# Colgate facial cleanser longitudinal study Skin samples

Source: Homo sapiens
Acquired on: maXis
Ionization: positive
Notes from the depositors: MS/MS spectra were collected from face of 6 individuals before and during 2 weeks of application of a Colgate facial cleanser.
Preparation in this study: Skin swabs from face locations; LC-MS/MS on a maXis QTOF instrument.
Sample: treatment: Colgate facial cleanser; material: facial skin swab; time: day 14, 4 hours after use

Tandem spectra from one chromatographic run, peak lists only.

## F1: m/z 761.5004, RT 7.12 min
281.245: 1
282.247: 1
339.286: 5
340.285: 1
365.272: 1
419.243: 1
431.231: 1
463.284: 1
507.289: 1
678.477: 1
757.565: 1
758.567: 1
759.555: 1
761.504: 100

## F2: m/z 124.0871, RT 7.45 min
123.963: 23
124.089: 100
124.377: 2

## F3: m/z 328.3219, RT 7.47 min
121.098: 6
155.144: 6
174.993: 4
189.105: 3
207.128: 6
227.127: 4
251.015: 6
254.269: 6
262.225: 4
263.229: 5
267.271: 15
269.249: 4
281.246: 13
282.241: 5
283.146: 5
308.198: 7
309.202: 6
310.309: 10
313.279: 7
326.198: 5
326.275: 16
328.325: 100

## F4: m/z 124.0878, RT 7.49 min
97.100: 2
124.086: 100

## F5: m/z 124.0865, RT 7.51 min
123.094: 4
123.963: 13
124.088: 100

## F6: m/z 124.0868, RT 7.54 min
105.947: 4
124.087: 100

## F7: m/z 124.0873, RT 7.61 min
105.952: 4
124.086: 100

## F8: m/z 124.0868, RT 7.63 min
122.967: 8
123.119: 6
123.963: 27
124.039: 7
124.088: 100

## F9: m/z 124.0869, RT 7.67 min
123.091: 5
123.965: 22
124.037: 4
124.087: 100

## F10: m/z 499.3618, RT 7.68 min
143.104: 4
177.110: 4
192.991: 6
207.102: 4
242.211: 4
250.111: 3
257.155: 4
288.192: 3
291.174: 4
297.291: 4
301.180: 4
327.272: 3
369.234: 3
371.260: 4
371.314: 3
381.299: 5
382.151: 4
413.253: 3
419.374: 7
496.341: 3
497.358: 21
499.359: 100

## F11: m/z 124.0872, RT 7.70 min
123.078: 4
123.088: 4
123.964: 29
124.036: 5
124.086: 100

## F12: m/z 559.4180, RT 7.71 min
123.042: 27
193.194: 8
221.136: 17
229.015: 10
261.103: 8
281.223: 7
294.991: 9
321.252: 9
337.207: 11
373.096: 6
377.228: 10
380.347: 8
421.234: 8
447.124: 7
480.428: 9
497.376: 8
522.457: 12
557.366: 20
559.423: 100

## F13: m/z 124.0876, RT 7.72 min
123.093: 3
123.117: 9
123.967: 18
124.037: 7
124.088: 100

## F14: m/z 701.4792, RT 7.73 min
106.004: 1
253.105: 2
279.118: 1
305.259: 1
309.284: 1
310.250: 1
336.173: 1
342.855: 1
363.337: 1
371.229: 1
371.292: 1
373.214: 1
373.268: 2
375.281: 2
419.201: 2
421.266: 1
483.237: 1
491.388: 1
603.449: 1
683.466: 1
699.415: 2
701.477: 100

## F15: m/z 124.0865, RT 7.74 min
123.060: 4
123.080: 5
123.094: 3
123.967: 12
124.000: 1
124.085: 100

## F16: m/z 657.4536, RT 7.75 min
133.080: 1
170.094: 1
171.100: 1
186.159: 1
197.146: 1
202.153: 2
204.169: 1
228.132: 1
255.152: 1
275.230: 1
297.210: 1
325.155: 1
339.287: 1
371.254: 1
375.184: 1
375.209: 2
377.239: 2
654.430: 1
654.529: 1
655.402: 1
655.492: 1
657.456: 100

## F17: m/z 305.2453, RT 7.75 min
144.951: 5
212.204: 7
302.817: 6
303.088: 6
303.150: 8
305.242: 100

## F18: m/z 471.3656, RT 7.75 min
87.043: 18
89.053: 13
97.106: 20
121.109: 13
151.077: 16
151.147: 11
159.071: 12
184.951: 12
215.122: 13
237.151: 13
291.212: 10
295.267: 14
310.216: 13
329.254: 10
340.215: 11
353.315: 18
375.288: 11
452.323: 15
453.364: 10
469.323: 22
469.398: 11
471.360: 100

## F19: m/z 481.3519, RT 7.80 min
80.949: 4
178.073: 2
196.078: 2
229.136: 2
250.145: 2
251.250: 4
262.258: 3
277.148: 2
291.160: 4
307.216: 2
319.185: 3
358.984: 2
377.193: 2
381.251: 2
398.351: 3
416.175: 2
437.357: 2
441.341: 2
443.319: 2
479.328: 6
479.361: 6
481.349: 100

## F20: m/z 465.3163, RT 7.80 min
117.091: 9
187.142: 7
297.280: 9
309.219: 6
384.272: 8
407.323: 7
408.000: 3
408.337: 13
427.144: 6
430.237: 11
445.356: 7
445.408: 8
447.373: 7
462.509: 4
463.226: 5
463.335: 13
465.314: 100

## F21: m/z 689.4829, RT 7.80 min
245.138: 5
283.267: 3
287.135: 6
313.113: 4
315.933: 4
336.174: 5
353.228: 6
363.255: 4
382.304: 4
403.317: 3
405.268: 6
406.312: 3
406.345: 4
437.246: 4
463.319: 4
501.280: 4
546.394: 4
573.309: 4
576.253: 3
605.477: 4
606.427: 4
689.475: 100

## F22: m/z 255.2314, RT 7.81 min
93.072: 60
109.101: 100
111.116: 50
124.110: 54
136.124: 59
137.134: 62
144.110: 55
147.113: 39
163.145: 49
167.141: 39
181.195: 42
191.198: 58
209.190: 57
221.221: 30
223.019: 64
223.217: 61
236.246: 59
253.251: 27

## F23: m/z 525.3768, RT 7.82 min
83.049: 10
85.065: 13
165.130: 8
167.919: 6
169.001: 10
177.083: 10
223.088: 8
239.232: 7
244.237: 10
245.079: 11
255.225: 10
299.256: 9
352.309: 8
353.213: 11
377.221: 6
381.310: 9
408.123: 9
448.351: 7
465.219: 7
522.361: 8
523.349: 29
525.379: 100

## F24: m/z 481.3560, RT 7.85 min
109.101: 7
132.102: 6
145.080: 4
203.130: 5
224.057: 4
272.993: 8
299.254: 5
323.142: 7
347.300: 7
381.303: 3
382.107: 6
397.225: 5
399.333: 6
419.353: 5
421.235: 5
441.315: 4
461.412: 9
463.404: 6
466.417: 4
479.268: 4
479.333: 19
481.359: 100

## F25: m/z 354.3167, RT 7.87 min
101.053: 5
131.084: 23
188.051: 11
228.056: 20
314.289: 8
331.244: 17
331.299: 100
332.297: 33
350.306: 21
352.192: 12
354.319: 84

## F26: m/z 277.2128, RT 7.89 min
166.080: 93
191.101: 100
220.043: 19

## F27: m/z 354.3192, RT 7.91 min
100.076: 16
131.075: 18
143.170: 18
166.093: 17
167.107: 11
229.256: 6
251.286: 11
254.153: 15
271.262: 22
289.253: 10
293.206: 12
296.289: 10
301.235: 11
311.228: 5
313.283: 26
313.760: 4
331.298: 100
332.264: 8
332.319: 24
337.309: 25
354.318: 92

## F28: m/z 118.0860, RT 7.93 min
108.944: 12
118.087: 100

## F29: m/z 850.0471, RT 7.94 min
245.941: 8
248.914: 15
299.923: 12
340.932: 8
380.290: 9
391.926: 12
429.258: 11
436.930: 9
450.949: 13
469.955: 7
521.180: 10
523.951: 7
554.340: 7
562.239: 8
563.961: 10
675.981: 12
676.975: 19
788.021: 8
807.992: 100
809.005: 27
811.487: 8
850.040: 58

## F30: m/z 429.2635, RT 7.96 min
83.083: 6
104.066: 5
123.083: 9
147.109: 4
159.118: 5
183.094: 3
219.098: 3
227.123: 6
284.263: 6
287.129: 6
325.341: 6
363.280: 5
370.189: 10
370.333: 4
372.053: 4
373.153: 3
388.163: 4
427.252: 6
427.309: 21
427.380: 11
429.263: 100

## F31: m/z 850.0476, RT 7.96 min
177.092: 6
234.963: 6
319.934: 7
320.922: 7
331.260: 10
429.252: 8
431.956: 11
441.253: 6
441.993: 7
442.265: 6
460.972: 6
485.751: 6
491.316: 7
528.485: 6
543.969: 6
563.963: 9
655.975: 10
675.980: 13
808.004: 100
808.999: 23
846.561: 6
850.054: 34

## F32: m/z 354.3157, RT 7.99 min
95.030: 19
121.103: 31
131.090: 27
135.077: 12
137.131: 25
147.079: 18
167.062: 17
230.136: 27
249.105: 28
249.219: 13
271.246: 17
273.250: 16
296.200: 21
308.260: 25
313.290: 46
314.299: 13
331.300: 73
332.296: 22
333.705: 13
335.183: 14
339.318: 19
354.311: 100

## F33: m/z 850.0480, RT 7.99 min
194.005: 14
227.007: 8
231.173: 8
236.967: 8
245.938: 9
247.932: 8
265.025: 13
299.163: 8
319.934: 10
329.968: 10
339.939: 11
473.964: 9
495.970: 10
509.335: 8
533.283: 10
631.357: 8
655.991: 10
792.541: 13
807.997: 100
809.003: 13
847.573: 11
850.051: 54

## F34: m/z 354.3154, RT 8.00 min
78.010: 15
90.016: 16
217.029: 12
265.138: 6
285.253: 10
290.844: 3
293.258: 11
298.200: 11
307.258: 12
313.297: 23
330.283: 6
331.294: 35
332.305: 9
333.294: 15
349.299: 19
354.319: 100

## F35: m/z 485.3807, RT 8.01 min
95.088: 100
97.099: 59
179.162: 56
181.081: 77
185.122: 64
186.035: 45
197.073: 44
206.989: 51
211.084: 57
215.123: 60
237.091: 57
299.246: 56
312.301: 45
313.308: 88
326.762: 45
369.194: 57
420.348: 74
443.098: 51
482.331: 44
482.356: 61
483.234: 45
483.298: 56

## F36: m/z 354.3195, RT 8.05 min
99.066: 16
101.073: 19
111.114: 13
157.082: 9
227.126: 14
243.207: 13
261.213: 16
289.247: 10
313.287: 22
331.310: 54
332.298: 22
333.305: 13
349.321: 13
354.316: 100

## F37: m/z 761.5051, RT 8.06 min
117.090: 6
169.119: 6
177.115: 5
205.164: 4
241.158: 3
295.257: 5
379.176: 5
416.295: 4
422.229: 4
435.319: 4
437.242: 3
475.261: 4
515.250: 4
556.411: 4
597.337: 4
644.509: 5
687.448: 3
703.501: 11
758.546: 4
759.450: 7
759.503: 7
761.497: 100

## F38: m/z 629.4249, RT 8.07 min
121.079: 2
176.104: 1
257.089: 1
261.133: 3
297.243: 1
301.133: 1
319.136: 1
345.161: 2
346.019: 1
363.167: 7
364.161: 2
365.131: 1
375.290: 1
387.275: 1
464.338: 1
511.391: 1
527.401: 2
551.456: 2
571.414: 9
572.431: 4
627.439: 2
629.423: 100

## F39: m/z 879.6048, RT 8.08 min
181.097: 3
295.159: 3
311.138: 4
311.289: 3
313.300: 3
369.225: 3
397.160: 3
417.292: 3
437.187: 3
449.349: 3
463.347: 3
481.366: 3
483.377: 3
485.378: 3
535.378: 3
559.450: 3
567.455: 3
569.316: 3
595.329: 6
875.630: 4
877.586: 12
879.598: 100

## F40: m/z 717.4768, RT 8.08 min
125.067: 5
184.070: 6
184.881: 5
190.899: 8
287.055: 5
318.054: 6
323.224: 6
351.274: 7
387.298: 7
401.192: 5
435.298: 6
437.205: 5
450.263: 5
599.456: 13
600.439: 5
603.580: 6
637.101: 6
659.478: 9
671.170: 5
703.532: 9
715.482: 8
717.469: 100

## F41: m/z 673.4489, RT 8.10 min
123.119: 12
162.906: 13
175.129: 7
233.175: 19
246.055: 9
256.145: 7
259.203: 10
267.127: 10
287.143: 9
288.251: 6
291.216: 7
292.157: 7
363.172: 9
369.183: 6
407.192: 6
431.315: 8
435.309: 6
596.479: 7
615.449: 19
616.452: 9
671.461: 10
673.445: 100

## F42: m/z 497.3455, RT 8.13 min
101.074: 9
107.087: 8
156.016: 7
181.097: 7
187.099: 7
209.085: 7
211.129: 8
214.174: 8
235.128: 9
242.198: 6
253.273: 7
259.143: 7
291.212: 10
401.253: 8
465.335: 10
469.200: 9
478.394: 9
495.238: 8
495.367: 12
495.461: 8
495.837: 7
497.345: 100

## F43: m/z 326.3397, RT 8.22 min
83.088: 9
85.102: 13
98.105: 16
99.083: 14
113.136: 8
145.123: 14
153.165: 22
181.085: 4
244.175: 7
257.267: 8
267.117: 8
267.270: 12
268.266: 11
285.280: 100
286.287: 8
291.190: 7
303.281: 10
324.325: 11
326.341: 68

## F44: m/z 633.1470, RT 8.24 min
121.102: 10
221.117: 15
225.042: 10
240.225: 11
277.176: 10
279.237: 11
285.017: 21
287.000: 10
300.063: 10
301.056: 10
356.077: 19
371.098: 13
372.100: 10
373.120: 24
374.121: 13
378.227: 10
429.082: 17
614.156: 10
629.455: 13
631.169: 11
631.410: 27
633.147: 100

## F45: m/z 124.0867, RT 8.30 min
107.089: 1
124.087: 100

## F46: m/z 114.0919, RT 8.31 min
86.060: 16
114.093: 100

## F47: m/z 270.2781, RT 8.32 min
109.100: 26
180.904: 10
181.112: 16
217.191: 24
229.210: 16
247.232: 15
251.237: 27
270.276: 100

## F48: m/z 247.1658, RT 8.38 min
107.064: 18
124.087: 100
125.087: 11
247.169: 81

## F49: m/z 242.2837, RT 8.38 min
200.198: 10
226.179: 11
242.287: 100

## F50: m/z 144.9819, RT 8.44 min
103.956: 7
121.966: 78
122.970: 2
123.965: 2
131.961: 11
144.981: 100

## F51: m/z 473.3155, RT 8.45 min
163.135: 3
249.067: 52
250.069: 16
257.077: 4
305.126: 56
306.129: 8
306.245: 3
307.128: 4
307.200: 3
307.252: 7
361.188: 100
362.192: 17
362.990: 3
417.253: 53
418.252: 18
419.267: 4
435.236: 3
470.286: 4
471.214: 3
471.306: 3
471.341: 10
473.313: 99

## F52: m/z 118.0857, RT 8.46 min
90.936: 13
118.087: 100

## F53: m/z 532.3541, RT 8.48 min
117.095: 14
146.911: 15
173.148: 12
207.101: 12
228.172: 10
249.068: 52
251.047: 10
305.133: 23
306.137: 12
315.057: 11
361.192: 57
362.194: 11
363.778: 10
417.253: 85
418.262: 21
419.256: 14
473.321: 100
474.320: 46
475.332: 13
529.434: 16
530.259: 15
530.419: 16

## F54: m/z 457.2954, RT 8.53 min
171.013: 16
171.124: 11
179.112: 21
227.196: 14
268.102: 7
282.288: 15
291.190: 16
347.314: 7
369.258: 13
382.388: 14
454.207: 14
455.264: 10
455.337: 16
457.292: 100

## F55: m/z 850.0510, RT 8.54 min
233.177: 7
245.934: 4
259.126: 4
270.931: 4
283.261: 4
340.933: 5
416.936: 5
429.951: 4
447.084: 5
449.951: 4
563.971: 5
586.953: 4
608.424: 5
635.955: 4
639.470: 6
657.009: 5
675.977: 19
807.994: 100
809.000: 25
810.042: 6
847.581: 4
850.039: 45

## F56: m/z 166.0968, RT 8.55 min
125.083: 14
166.097: 100

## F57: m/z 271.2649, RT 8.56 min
97.099: 5
111.119: 6
135.104: 6
149.133: 7
168.147: 6
172.141: 8
213.109: 5
230.132: 7
232.039: 6
243.236: 18
245.228: 8
251.196: 6
252.208: 5
271.266: 100

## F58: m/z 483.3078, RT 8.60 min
95.049: 18
109.090: 8
165.123: 10
169.162: 12
189.163: 9
239.155: 9
257.102: 11
257.173: 17
297.136: 10
304.234: 11
305.141: 16
332.229: 7
335.952: 6
353.211: 10
372.106: 9
423.278: 10
475.462: 4
481.368: 10
483.305: 100

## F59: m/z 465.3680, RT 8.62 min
125.127: 18
151.148: 20
177.107: 13
189.168: 14
240.244: 11
267.167: 9
285.289: 5
396.345: 8
449.337: 5
463.338: 8
465.375: 100

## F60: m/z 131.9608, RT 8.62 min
86.102: 12
121.966: 100
122.972: 12
131.964: 12

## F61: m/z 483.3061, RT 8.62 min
129.061: 11
185.152: 7
194.087: 10
200.137: 9
204.022: 5
219.083: 7
237.013: 6
239.157: 8
240.199: 9
281.142: 8
284.905: 4
293.170: 6
312.982: 14
317.089: 3
339.171: 5
389.385: 5
420.204: 6
439.217: 9
480.362: 10
480.519: 2
481.267: 8
483.307: 100

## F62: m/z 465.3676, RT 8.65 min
95.084: 13
151.145: 9
175.110: 9
182.155: 7
206.126: 6
241.239: 5
249.248: 2
251.235: 5
267.273: 7
268.263: 8
283.260: 6
284.182: 8
297.203: 6
299.062: 7
384.737: 4
403.403: 11
431.414: 9
463.197: 5
463.350: 14
463.380: 8
465.374: 100

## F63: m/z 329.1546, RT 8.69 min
98.989: 61
137.060: 50
162.904: 56
166.053: 66
177.165: 48
253.099: 61
310.305: 58
312.227: 73
327.173: 76
327.227: 71
327.257: 100
